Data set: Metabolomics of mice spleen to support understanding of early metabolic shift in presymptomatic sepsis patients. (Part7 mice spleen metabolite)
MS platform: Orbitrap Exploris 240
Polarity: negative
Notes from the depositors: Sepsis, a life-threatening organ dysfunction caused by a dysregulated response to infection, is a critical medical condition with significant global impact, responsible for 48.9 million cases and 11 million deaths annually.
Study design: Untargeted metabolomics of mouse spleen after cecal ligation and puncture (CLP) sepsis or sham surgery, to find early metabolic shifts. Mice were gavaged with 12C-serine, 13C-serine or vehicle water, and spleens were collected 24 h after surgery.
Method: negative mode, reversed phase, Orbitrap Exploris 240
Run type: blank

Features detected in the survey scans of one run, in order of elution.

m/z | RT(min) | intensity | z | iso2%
357.922 | 7.84 | 2.8e4 | - | -
466.797 | 7.84 | 2.5e4 | - | -
187.936 | 7.84 | 2.3e4 | - | -
452.923 | 7.86 | 4.7e4 | - | -
386.859 | 7.86 | 4.2e4 | - | -
539.825 | 7.86 | 3.7e4 | - | -
203.074 | 7.86 | 3.4e4 | - | -
288.936 | 7.86 | 2.9e4 | - | -
488.808 | 7.86 | 2.9e4 | - | -
204.897 | 7.86 | 2.6e4 | - | -
363.882 | 7.86 | 2.4e4 | - | -
392.894 | 7.87 | 3.5e4 | - | -
744.783 | 7.87 | 3.5e4 | - | -
130.875 | 7.87 | 3.5e4 | - | -
666.841 | 7.87 | 3.1e4 | - | -
582.881 | 7.87 | 2.9e4 | - | -
630.765 | 7.87 | 2.6e4 | - | -
284.878 | 7.87 | 2.4e4 | - | -
223.901 | 7.88 | 8.4e4 | - | -
227.129 | 7.88 | 6.1e4 | - | -
519.778 | 7.88 | 4.4e4 | - | -
403.849 | 7.88 | 4.3e4 | - | -
205.883 | 7.88 | 4.3e4 | - | -
498.785 | 7.88 | 3.8e4 | - | -
488.780 | 7.88 | 3.6e4 | - | -
147.942 | 7.88 | 3.6e4 | - | -
105.017 | 7.88 | 3.4e4 | - | -
134.914 | 7.88 | 3.2e4 | - | -
136.984 | 7.88 | 3.0e4 | - | -
179.903 | 7.88 | 2.9e4 | - | -
679.704 | 7.88 | 2.8e4 | - | -
573.789 | 7.88 | 2.6e4 | - | -
119.033 | 7.88 | 2.6e4 | - | -
435.813 | 7.88 | 2.4e4 | - | -
402.851 | 7.88 | 2.3e4 | - | -
557.812 | 7.88 | 2.3e4 | - | -
475.780 | 7.88 | 2.3e4 | - | -
294.880 | 7.89 | 5.0e4 | - | -
481.793 | 7.89 | 3.0e4 | - | -
407.879 | 7.89 | 2.7e4 | - | -
626.704 | 7.89 | 2.3e4 | - | -
384.861 | 7.90 | 8.4e4 | - | -
219.951 | 7.90 | 8.0e4 | - | -
102.933 | 7.90 | 6.1e4 | - | -
616.768 | 7.90 | 5.1e4 | - | -
678.797 | 7.90 | 3.4e4 | - | -
608.736 | 7.90 | 3.3e4 | - | -
667.705 | 7.90 | 2.8e4 | - | -
172.909 | 7.90 | 2.6e4 | - | -
305.910 | 7.90 | 2.6e4 | - | -
305.870 | 7.90 | 2.5e4 | - | -
132.923 | 7.90 | 2.5e4 | - | -
669.750 | 7.91 | 4.3e4 | - | -
224.909 | 7.91 | 4.2e4 | - | -
511.826 | 7.91 | 3.8e4 | - | -
343.893 | 7.91 | 3.5e4 | - | -
324.908 | 7.91 | 3.3e4 | - | -
266.896 | 7.91 | 3.0e4 | - | -
211.925 | 7.91 | 2.7e4 | - | -
177.952 | 7.91 | 2.6e4 | - | -
114.949 | 7.91 | 2.6e4 | - | -
259.919 | 7.91 | 2.5e4 | - | -
263.866 | 7.92 | 3.6e4 | - | -
522.777 | 7.92 | 3.4e4 | - | -
414.851 | 7.92 | 2.9e4 | - | -
408.842 | 7.92 | 2.6e4 | - | -
341.179 | 7.93 | 4.5e4 | - | -
165.844 | 7.93 | 4.2e4 | - | -
283.856 | 7.93 | 4.1e4 | - | -
182.902 | 7.93 | 3.0e4 | - | -
591.763 | 7.93 | 2.7e4 | - | -
299.824 | 7.93 | 2.6e4 | - | -
187.936 | 7.93 | 2.6e4 | - | -
406.862 | 7.93 | 2.5e4 | - | -
480.793 | 7.93 | 2.5e4 | - | -
330.827 | 7.93 | 2.4e4 | - | -
405.849 | 7.93 | 2.2e4 | - | -
219.951 | 7.94 | 8.3e4 | - | -
191.860 | 7.94 | 6.3e4 | - | -
183.856 | 7.94 | 6.1e4 | - | -
174.926 | 7.94 | 5.2e4 | - | -
127.942 | 7.94 | 4.0e4 | - | -
212.921 | 7.94 | 3.8e4 | - | -
126.874 | 7.94 | 3.8e4 | - | -
184.856 | 7.94 | 3.6e4 | - | -
355.849 | 7.94 | 3.4e4 | - | -
793.691 | 7.95 | 3.6e4 | - | -
679.705 | 7.95 | 3.3e4 | - | -
75.009 | 7.95 | 3.0e4 | - | -
324.846 | 7.95 | 2.9e4 | - | -
388.890 | 7.95 | 2.6e4 | - | -
538.801 | 7.95 | 2.4e4 | - | -
117.000 | 7.95 | 2.3e4 | - | -
257.919 | 7.97 | 6.4e4 | - | -
541.824 | 7.97 | 4.8e4 | - | -
778.711 | 7.97 | 3.3e4 | - | -
216.870 | 7.97 | 3.0e4 | - | -
347.841 | 7.97 | 2.9e4 | - | -
233.890 | 7.97 | 2.7e4 | - | -
495.791 | 7.97 | 2.6e4 | - | -
